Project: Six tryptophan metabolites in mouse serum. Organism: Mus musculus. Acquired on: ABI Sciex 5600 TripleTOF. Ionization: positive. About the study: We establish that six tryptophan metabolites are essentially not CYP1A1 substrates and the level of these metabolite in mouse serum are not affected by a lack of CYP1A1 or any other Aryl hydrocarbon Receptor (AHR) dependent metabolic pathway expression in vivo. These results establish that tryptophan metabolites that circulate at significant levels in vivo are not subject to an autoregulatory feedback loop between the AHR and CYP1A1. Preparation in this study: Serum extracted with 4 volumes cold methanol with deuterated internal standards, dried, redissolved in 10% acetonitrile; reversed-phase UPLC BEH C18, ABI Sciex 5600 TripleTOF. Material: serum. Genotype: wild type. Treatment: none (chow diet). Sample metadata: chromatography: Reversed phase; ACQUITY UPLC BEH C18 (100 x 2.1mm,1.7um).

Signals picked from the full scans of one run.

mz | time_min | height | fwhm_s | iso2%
135.9241 | 0.69 | 2.6e1 | 16 | -
193.9209 | 0.74 | 1.2e2 | 18 | -
186.9811 | 0.74 | 6.7e1 | 13 | -
194.1173 | 0.78 | 2.7e2 | 10 | -
445.1185 | 0.78 | 2.6e2 | 10 | -
62.8659 | 0.78 | 8.6e1 | 18 | -
253.9077 | 0.78 | 7.9e1 | 16 | -
140.9941 | 0.78 | 7.9e1 | 16 | -
111.9650 | 0.78 | 5.2e1 | 26 | -
122.9634 | 0.82 | 1.7e2 | 13 | -
172.9553 | 0.82 | 7.8e1 | 28 | -
359.2054 | 0.82 | 7.1e1 | 23 | -
90.9762 | 0.95 | 1.7e3 | 8 | -
169.0940 | 0.99 | 4.1e2 | 16 | -
202.4153 | 1.08 | 1.9e3 | 8 | -
320.9657 | 1.08 | 1.8e3 | 8 | -
169.9845 | 1.08 | 1.1e3 | 10 | -
156.0758 | 1.08 | 1.1e3 | 21 | -
207.1945 | 1.12 | 1.7e3 | 8 | -
85.0273 | 1.12 | 1.5e3 | 8 | -
258.1085 | 1.12 | 1.4e3 | 10 | -
323.0085 | 1.12 | 1.4e3 | 10 | -
127.0384 | 1.12 | 1.3e3 | 13 | -
69.0332 | 1.21 | 2.3e2 | 10 | -
98.9834 | 1.25 | 3.2e2 | 18 | -
157.0097 | 1.30 | 1.1e3 | 16 | -
270.9662 | 1.30 | 3.5e2 | 41 | -
330.0701 | 1.38 | 1.8e3 | 13 | -
578.1156 | 1.38 | 8.1e2 | 13 | -
304.1494 | 1.43 | 1.4e3 | 21 | -
148.0962 | 1.43 | 1.1e3 | 16 | -
245.0764 | 1.43 | 9.8e2 | 21 | -
381.0867 | 1.43 | 8.9e2 | 21 | -
53.0130 | 1.43 | 5.8e2 | 13 | -
236.9975 | 1.47 | 1.5e3 | 10 | -
371.0425 | 1.47 | 1.1e3 | 23 | -
309.1254 | 1.47 | 6.5e2 | 13 | -
345.1355 | 1.47 | 4.9e2 | 21 | -
233.9812 | 1.51 | 1.3e3 | 13 | -
702.0446 | 1.51 | 1.3e3 | 13 | -
334.0421 | 1.51 | 1.2e3 | 16 | -
162.1106 | 1.51 | 8.2e2 | 13 | -
704.0421 | 1.51 | 7.8e2 | 16 | -
309.1616 | 1.51 | 3.4e2 | 21 | -
312.1110 | 1.56 | 1.9e3 | 10 | -
113.0338 | 1.56 | 1.8e3 | 13 | -
322.0547 | 1.60 | 1.3e3 | 8 | -
326.1213 | 1.60 | 1.3e3 | 13 | -
280.0916 | 1.60 | 1.1e3 | 13 | -
339.1552 | 1.60 | 7.1e2 | 10 | -
451.0275 | 1.60 | 2.5e2 | 16 | -
574.1592 | 1.64 | 1.6e3 | 16 | -
174.1229 | 1.64 | 1.6e3 | 10 | -
241.1544 | 1.64 | 9.6e2 | 18 | -
319.9817 | 1.64 | 6.5e2 | 21 | -
213.1224 | 1.64 | 6.1e2 | 10 | -
73.0278 | 1.64 | 5.3e2 | 10 | -
380.0021 | 1.64 | 4.9e2 | 13 | -
337.0442 | 1.64 | 4.8e2 | 13 | -
113.9624 | 1.64 | 3.6e2 | 36 | -
131.9301 | 1.64 | 2.6e2 | 44 | -
141.0149 | 1.69 | 1.9e3 | 13 | -
428.0786 | 1.69 | 1.6e3 | 8 | -
162.9967 | 1.69 | 1.5e3 | 13 | -
289.9709 | 1.69 | 1.5e3 | 13 | -
353.0156 | 1.69 | 1.4e3 | 13 | -
275.0068 | 1.69 | 1.4e3 | 13 | -
231.0833 | 1.69 | 1.2e3 | 16 | -
352.0082 | 1.69 | 9.0e2 | 13 | -
379.9662 | 1.69 | 6.4e2 | 13 | -
406.0031 | 1.69 | 6.1e2 | 10 | -
272.9673 | 1.69 | 5.2e2 | 10 | -
401.9476 | 1.69 | 4.3e2 | 10 | -
431.0761 | 1.69 | 4.0e2 | 8 | -
427.1007 | 1.69 | 3.4e2 | 23 | -
366.0246 | 1.69 | 3.0e2 | 21 | -
230.9823 | 1.69 | 2.3e2 | 13 | -
159.0655 | 1.69 | 1.3e2 | 10 | -
393.0315 | 1.73 | 9.3e2 | 13 | -
251.0629 | 1.73 | 8.3e2 | 13 | -
213.9788 | 1.73 | 6.9e2 | 13 | -
471.1348 | 1.73 | 5.4e2 | 21 | -
348.0662 | 1.73 | 5.2e2 | 10 | -
333.9979 | 1.73 | 3.6e2 | 13 | -
136.0608 | 1.73 | 3.5e2 | 8 | -
391.2806 | 1.73 | 3.3e2 | 67 | -
295.0776 | 1.73 | 2.5e2 | 16 | -
335.1248 | 1.73 | 2.1e2 | 13 | -
413.2639 | 1.73 | 2.0e2 | 21 | -
154.0464 | 1.77 | 4.0e2 | 8 | -
189.9541 | 1.77 | 3.5e2 | 18 | -
423.1547 | 1.77 | 1.5e2 | 18 | -
249.0045 | 1.77 | 1.1e2 | 16 | -
276.9981 | 1.86 | 1.9e2 | 16 | -
455.0895 | 1.90 | 5.1e2 | 10 | -
400.2168 | 1.90 | 4.5e2 | 18 | -
136.0379 | 1.90 | 4.4e2 | 31 | -
443.1256 | 1.90 | 4.3e2 | 16 | -
233.9805 | 1.90 | 3.9e2 | 23 | -
218.9933 | 1.90 | 3.6e2 | 13 | -
